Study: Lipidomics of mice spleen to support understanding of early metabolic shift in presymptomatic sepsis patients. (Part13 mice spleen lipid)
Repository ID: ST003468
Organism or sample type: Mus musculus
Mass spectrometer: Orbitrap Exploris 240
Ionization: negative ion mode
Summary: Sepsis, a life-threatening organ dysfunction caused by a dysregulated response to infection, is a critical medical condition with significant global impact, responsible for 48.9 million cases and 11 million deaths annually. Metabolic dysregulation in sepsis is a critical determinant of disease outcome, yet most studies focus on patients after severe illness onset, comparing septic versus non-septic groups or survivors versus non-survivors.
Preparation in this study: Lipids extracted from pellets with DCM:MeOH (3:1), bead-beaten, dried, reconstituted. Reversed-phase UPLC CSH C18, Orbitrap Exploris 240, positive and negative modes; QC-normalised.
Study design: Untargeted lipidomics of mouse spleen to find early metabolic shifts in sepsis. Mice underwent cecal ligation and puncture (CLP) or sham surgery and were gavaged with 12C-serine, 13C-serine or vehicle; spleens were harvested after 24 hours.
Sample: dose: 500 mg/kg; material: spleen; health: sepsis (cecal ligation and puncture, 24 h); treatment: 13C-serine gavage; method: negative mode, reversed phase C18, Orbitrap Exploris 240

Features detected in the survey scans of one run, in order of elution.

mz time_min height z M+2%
377.273 3.15 1.5e5 1 -
456.862 3.15 1.4e5 - -
1005.500 3.15 1.4e5 1 -
378.857 3.15 1.3e5 - -
759.539 3.15 1.1e5 1 -
535.181 3.15 1.1e5 - -
719.104 3.15 1.1e5 1 -
397.226 3.15 1.1e5 - -
281.249 3.16 5.8e5 1 -
293.179 3.16 4.2e5 1 -
523.252 3.16 3.3e5 1 -
381.174 3.16 3.1e5 1 -
248.900 3.16 2.7e5 - -
807.576 3.16 2.6e5 - -
378.918 3.16 2.5e5 - -
731.065 3.16 2.1e5 1 56
639.557 3.16 2.1e5 - -
353.200 3.16 2.0e5 1 -
677.138 3.16 2.0e5 - -
717.105 3.16 1.7e5 - -
533.181 3.16 1.4e5 - -
417.112 3.16 1.3e5 - -
609.151 3.16 1.3e5 - -
316.887 3.16 1.3e5 - -
718.105 3.16 1.3e5 - -
381.231 3.16 1.2e5 - -
859.570 3.16 1.2e5 1 -
584.139 3.17 3.2e5 1 -
235.926 3.17 3.1e5 - -
371.066 3.17 2.2e5 1 -
310.870 3.17 1.6e5 - -
507.121 3.17 1.5e5 1 -
571.213 3.17 1.2e5 - -
491.359 3.17 1.2e5 1 -
532.182 3.17 1.2e5 - -
322.887 3.17 1.1e5 - -
541.257 3.18 2.6e5 1 -
299.026 3.18 2.5e5 - -
597.078 3.18 2.0e5 1 39
857.461 3.18 1.6e5 1 110
861.457 3.18 1.5e5 1 -
373.045 3.21 8.5e5 1 20
492.195 3.21 6.1e5 1 33
486.159 3.21 3.8e5 1 -
505.172 3.21 2.7e5 - -
480.170 3.21 2.3e5 - -
444.087 3.21 1.2e5 - -
442.090 3.21 1.2e5 - -
522.136 3.22 6.7e5 1 -
493.242 3.22 4.0e5 1 -
541.148 3.22 2.6e5 - -
543.145 3.22 1.7e5 - -
545.272 3.22 1.4e5 - -
516.147 3.22 1.3e5 - -
517.277 3.22 1.1e5 - -
346.018 3.22 1.1e5 - -
645.131 3.22 1.1e5 - -
239.949 3.22 1.1e5 - -
492.109 3.23 1.4e5 - -
754.075 3.23 1.2e5 - -
657.137 3.24 9.6e5 1 33
665.136 3.24 9.3e5 1 -
583.138 3.24 8.6e5 - -
710.050 3.24 7.8e5 1 43
684.058 3.24 4.1e5 - -
299.002 3.24 2.2e5 - -
670.114 3.24 2.0e5 - -
225.897 3.24 1.3e5 - -
687.060 3.24 1.3e5 - -
594.122 3.24 1.3e5 - -
674.128 3.25 8.3e5 1 34
682.097 3.25 7.9e5 1 25
737.993 3.25 5.2e5 - -
567.088 3.25 4.1e5 1 -
704.017 3.25 3.5e5 1 31
463.095 3.25 2.8e5 1 -
203.074 3.25 2.2e5 - -
699.107 3.25 1.7e5 - -
593.122 3.25 1.7e5 - -
365.884 3.25 1.1e5 - -
449.079 3.26 8.0e5 1 -
598.130 3.26 7.2e5 1 26
575.107 3.26 6.6e5 1 -
607.137 3.26 5.0e5 1 39
736.999 3.26 3.1e5 - -
684.007 3.26 2.6e5 - -
625.030 3.26 2.5e5 1 -
491.090 3.26 2.5e5 - -
719.091 3.26 2.0e5 - -
697.048 3.26 1.6e5 - -
201.071 3.26 1.2e5 - -
1200.195 3.26 1.2e5 - -
861.337 3.26 1.2e5 - -
649.130 3.27 8.9e5 1 -
693.034 3.27 7.1e5 1 26
668.033 3.27 6.2e5 1 -
203.087 3.27 5.1e5 - -
720.010 3.27 4.7e5 1 74
1124.187 3.27 4.5e5 1 100
685.003 3.27 3.7e5 1 -
683.006 3.27 3.4e5 - -
658.004 3.27 3.2e5 - -
623.109 3.27 3.1e5 1 83
730.039 3.27 3.1e5 1 46
678.061 3.27 2.7e5 - -
694.109 3.27 2.2e5 - -
618.057 3.27 2.1e5 - -
679.063 3.27 2.0e5 - -
701.085 3.27 1.6e5 - -
635.059 3.27 1.3e5 - -
606.140 3.27 1.2e5 - -
748.045 3.28 2.9e5 1 -
695.110 3.28 1.8e5 - -
321.904 3.29 1.4e5 - -
736.016 3.30 3.1e5 1 -
746.046 3.30 2.5e5 1 -
745.116 3.31 1.2e5 1 49
219.845 3.33 6.3e5 - -
210.950 3.33 5.4e5 - -
221.842 3.33 4.1e5 - -
255.822 3.33 2.1e5 - -
257.819 3.33 1.9e5 - -
492.109 3.33 1.5e5 1 89
256.955 3.34 4.7e5 - -
731.066 3.34 2.8e5 1 67
221.025 3.34 2.8e5 - -
215.868 3.34 2.4e5 - -
502.138 3.34 2.0e5 - -
641.107 3.34 1.7e5 1 41
217.866 3.34 1.6e5 - -
504.135 3.34 1.3e5 - -
821.116 3.34 1.3e5 1 61
468.105 3.34 1.3e5 - -
470.102 3.34 1.2e5 - -
935.108 3.34 1.2e5 1 84
717.104 3.35 4.1e5 1 46
785.092 3.35 3.3e5 1 -
671.099 3.35 2.8e5 1 44
787.065 3.36 1.9e5 1 61
795.964 3.36 1.8e5 1 106
805.992 3.36 1.4e5 1 84
341.049 3.37 2.4e5 1 -
621.111 3.43 6.1e5 1 31
630.007 3.43 2.8e5 1 90
640.035 3.43 2.3e5 1 63
221.889 3.44 1.3e5 - -
744.044 3.45 5.4e5 - -
734.019 3.45 4.0e5 - -
297.047 3.45 1.6e5 - -
657.138 3.46 7.8e5 1 47
203.087 3.46 4.7e5 - -
589.070 3.46 2.4e5 1 -
814.012 3.46 2.3e5 1 67
203.074 3.46 2.1e5 - -
796.009 3.46 1.6e5 1 85
772.110 3.46 1.5e5 1 -
771.974 3.46 1.4e5 1 94
806.037 3.46 1.2e5 - -
984.290 3.46 1.2e5 1 55
567.088 3.47 9.5e5 1 27
759.003 3.47 6.1e5 1 77
1276.185 3.47 4.9e5 1 -
769.032 3.47 4.2e5 1 45
593.122 3.47 3.8e5 1 14
795.088 3.47 2.6e5 1 -
699.106 3.47 2.5e5 1 70
595.099 3.47 1.9e5 - -
641.105 3.47 1.5e5 - -
670.115 3.47 1.5e5 - -
754.062 3.47 1.5e5 1 -
703.024 3.47 1.4e5 - -
711.069 3.47 1.4e5 1 58
683.134 3.47 1.3e5 1 -
824.041 3.47 1.2e5 - -
229.874 3.48 1.4e5 - -
771.110 3.48 1.4e5 - -
721.964 3.48 1.2e5 1 -
741.062 3.53 4.4e5 1 54
671.099 3.53 4.2e5 1 50
785.092 3.53 3.6e5 1 47
759.987 3.53 3.2e5 1 89
707.076 3.53 3.0e5 1 69
795.964 3.53 2.3e5 1 89
209.834 3.57 1.4e5 - -
681.078 3.58 5.0e5 1 37
689.974 3.58 2.5e5 1 104
700.002 3.58 2.2e5 1 69
261.892 3.60 1.7e5 - -
205.840 3.61 3.6e5 - -
207.837 3.62 3.6e5 - -
621.111 3.62 3.3e5 1 30
630.007 3.62 2.5e5 1 81
640.036 3.62 2.3e5 1 54
229.921 3.62 1.5e5 - -
352.854 3.62 1.4e5 - -
219.892 3.63 1.2e5 - -
791.486 3.70 1.3e5 - -
538.412 3.71 1.6e5 - -
868.049 3.72 6.9e5 - -
815.031 3.72 2.6e5 - -
817.071 3.72 2.3e5 - -
878.077 3.73 3.9e5 1 -
773.143 3.73 3.5e5 1 -
816.070 3.73 2.8e5 - -
842.067 3.73 2.3e5 - -
844.148 3.73 2.2e5 - -
521.081 3.73 2.1e5 - -
872.044 3.73 2.1e5 - -
843.063 3.73 2.1e5 - -
798.167 3.73 2.1e5 - -
203.074 3.74 4.7e5 - -
812.102 3.74 4.1e5 1 70
709.170 3.74 3.8e5 - -
299.044 3.74 3.8e5 - -
841.172 3.74 3.6e5 1 -
783.097 3.74 3.3e5 - -
201.071 3.74 3.2e5 - -
835.042 3.74 2.3e5 - -
857.056 3.74 2.3e5 - -
845.057 3.74 2.2e5 - -
855.052 3.74 2.0e5 - -
227.493 3.74 1.9e5 - -
225.025 3.75 7.4e5 - -
747.169 3.75 6.3e5 1 39
298.047 3.75 5.8e5 - -
754.177 3.75 4.8e5 - -
765.154 3.75 4.2e5 - -
867.128 3.75 3.4e5 1 -
824.061 3.75 3.3e5 1 -
806.042 3.75 3.2e5 - -
790.175 3.75 2.8e5 - -
827.061 3.75 2.8e5 - -
771.146 3.75 2.8e5 1 -
507.121 3.75 2.8e5 - -
815.152 3.75 2.6e5 1 -
785.093 3.75 1.7e5 - -
644.850 3.75 1.3e5 - -
746.168 3.77 7.7e5 - -
357.014 3.77 5.1e5 - -
849.122 3.77 4.9e5 1 70
773.068 3.77 3.8e5 1 76
763.156 3.77 3.6e5 1 -
449.061 3.77 3.3e5 - -
797.164 3.77 2.7e5 - -
431.103 3.77 2.4e5 - -
804.138 3.78 6.2e5 1 -
869.052 3.78 4.4e5 - -
445.084 3.78 3.1e5 - -
1464.237 3.78 1.8e5 - -
645.130 3.79 5.8e5 1 52
870.048 3.79 4.3e5 1 -
896.081 3.79 1.5e5 - -
844.013 3.80 6.8e5 1 -
814.030 3.80 6.3e5 - -
754.076 3.80 6.0e5 1 46
831.044 3.80 6.0e5 1 90
443.247 3.80 5.4e5 1 -
669.120 3.80 4.5e5 1 -
1348.243 3.80 2.7e5 - -
843.149 3.80 2.4e5 - -
807.043 3.80 1.8e5 - -
854.047 3.80 1.3e5 - -
649.126 3.80 1.3e5 - -
888.051 3.80 1.2e5 - -
734.018 3.81 5.5e5 1 98
568.112 3.81 3.8e5 - -
559.216 3.82 4.8e5 1 -
578.141 3.82 3.8e5 1 48
588.169 3.82 1.2e5 1 -
570.109 3.83 2.9e5 1 37
755.115 3.89 7.9e5 1 54
784.068 3.89 6.5e5 1 43
774.039 3.89 6.5e5 1 89
721.128 3.89 3.4e5 1 85
748.146 3.89 2.2e5 1 59
341.049 3.89 2.2e5 - -
229.874 3.91 1.3e5 - -
504.135 3.91 1.2e5 - -
493.242 3.92 3.4e5 - -
299.002 3.92 2.7e5 1 -
207.837 3.93 3.7e5 - -
215.868 3.93 2.7e5 - -
209.834 3.93 1.4e5 - -
220.814 3.93 1.4e5 - -
218.817 3.93 1.3e5 - -
715.125 3.94 9.1e5 1 51
256.955 3.94 4.8e5 - -
221.025 3.94 2.9e5 - -
502.138 3.94 1.8e5 1 -
229.921 3.94 1.7e5 - -
217.866 3.94 1.7e5 - -
492.109 3.94 1.4e5 1 102
231.918 3.94 1.3e5 - -
210.950 3.95 5.7e5 - -
221.842 3.95 4.4e5 - -
783.114 3.95 2.4e5 1 44
831.094 3.95 1.7e5 1 61
261.892 3.96 1.8e5 - -
263.889 3.96 1.2e5 - -
867.517 4.02 3.8e5 1 19
671.098 4.03 4.2e5 1 49
519.104 4.03 3.5e5 1 27
219.892 4.03 2.8e5 - -
421.226 4.03 2.3e5 1 -
850.111 4.03 1.8e5 - -
447.064 4.03 1.4e5 - -
743.139 4.03 1.3e5 - -
445.238 4.03 1.3e5 - -
491.359 4.03 1.1e5 1 -
373.045 4.03 1.1e5 - -
803.104 4.04 8.8e5 1 57
731.066 4.04 8.3e5 1 55
383.189 4.04 8.2e5 - -
641.107 4.04 7.4e5 1 33
202.079 4.04 6.9e5 1 -
505.051 4.04 6.2e5 1 30
412.192 4.04 5.3e5 1 -
448.099 4.04 5.1e5 1 12
454.134 4.04 4.8e5 1 65
667.141 4.04 4.3e5 1 41
784.069 4.04 4.0e5 1 47
402.163 4.04 3.7e5 1 33
384.196 4.04 3.6e5 - -
221.889 4.04 3.3e5 - -
495.221 4.04 2.1e5 1 -
504.116 4.04 2.0e5 1 76
203.087 4.04 2.0e5 - -
849.111 4.04 2.0e5 - -
428.187 4.04 1.9e5 - -
851.109 4.04 1.8e5 1 23
225.897 4.04 1.8e5 - -
468.186 4.04 1.7e5 1 57
239.949 4.04 1.6e5 - -
821.116 4.04 1.6e5 1 68
650.458 4.04 1.5e5 1 -
745.138 4.04 1.4e5 1 33
666.453 4.04 1.3e5 - -
283.264 4.04 1.3e5 - -
203.074 4.04 1.2e5 - -
231.932 4.04 1.1e5 - -
464.163 4.04 1.1e5 - -
365.884 4.04 1.1e5 - -
721.126 4.05 7.3e5 - -
723.124 4.05 6.4e5 1 50
722.127 4.05 5.7e5 - -
748.146 4.05 5.2e5 1 44
685.151 4.05 4.7e5 1 46
744.136 4.05 1.5e5 - -
885.489 4.06 2.0e5 1 -
774.039 4.07 2.8e5 1 79
755.114 4.07 2.7e5 1 47
731.159 4.07 1.7e5 - -
732.155 4.07 1.4e5 - -
733.154 4.07 1.2e5 1 -
655.159 4.09 8.0e5 1 42
803.143 4.09 1.2e5 - -
645.131 4.09 1.2e5 - -
818.065 4.12 9.7e5 1 83
510.197 4.12 6.2e5 1 54
546.174 4.12 6.1e5 1 85
431.033 4.12 5.0e5 1 22
828.095 4.12 4.8e5 1 49
808.035 4.12 4.5e5 1 108
297.047 4.12 3.8e5 - -
521.082 4.12 3.5e5 1 30
593.122 4.12 2.4e5 1 -
604.462 4.12 2.3e5 1 -
461.116 4.12 2.1e5 1 29
550.168 4.12 2.1e5 1 -
445.085 4.12 1.4e5 1 -
470.121 4.12 1.2e5 1 86
504.135 4.12 1.1e5 - -
501.301 4.12 1.1e5 - -
745.117 4.14 3.5e5 1 59
655.068 4.14 1.2e5 1 54
768.109 4.15 2.5e5 1 45
859.110 4.15 1.5e5 1 45
781.092 4.15 1.3e5 1 54
711.161 4.16 2.0e5 1 59
762.072 4.16 1.8e5 1 -
772.134 4.16 1.2e5 1 60
798.034 4.16 1.2e5 1 100
752.047 4.17 5.8e5 1 18
740.021 4.17 4.5e5 1 46
738.023 4.17 3.7e5 1 -
726.123 4.17 2.0e5 1 28
771.058 4.17 1.1e5 1 88
744.048 4.18 3.2e5 1 72
803.103 4.18 1.7e5 - -
805.104 4.18 1.4e5 1 26
804.105 4.19 1.5e5 - -
734.019 4.19 1.5e5 1 106
209.834 4.19 1.3e5 - -
843.517 4.24 1.9e5 1 -
416.074 4.27 1.1e5 - -
219.845 4.28 6.4e5 - -
255.822 4.28 1.9e5 - -
492.109 4.28 1.4e5 - -
861.489 4.29 1.7e5 1 -
341.049 4.30 2.3e5 - -
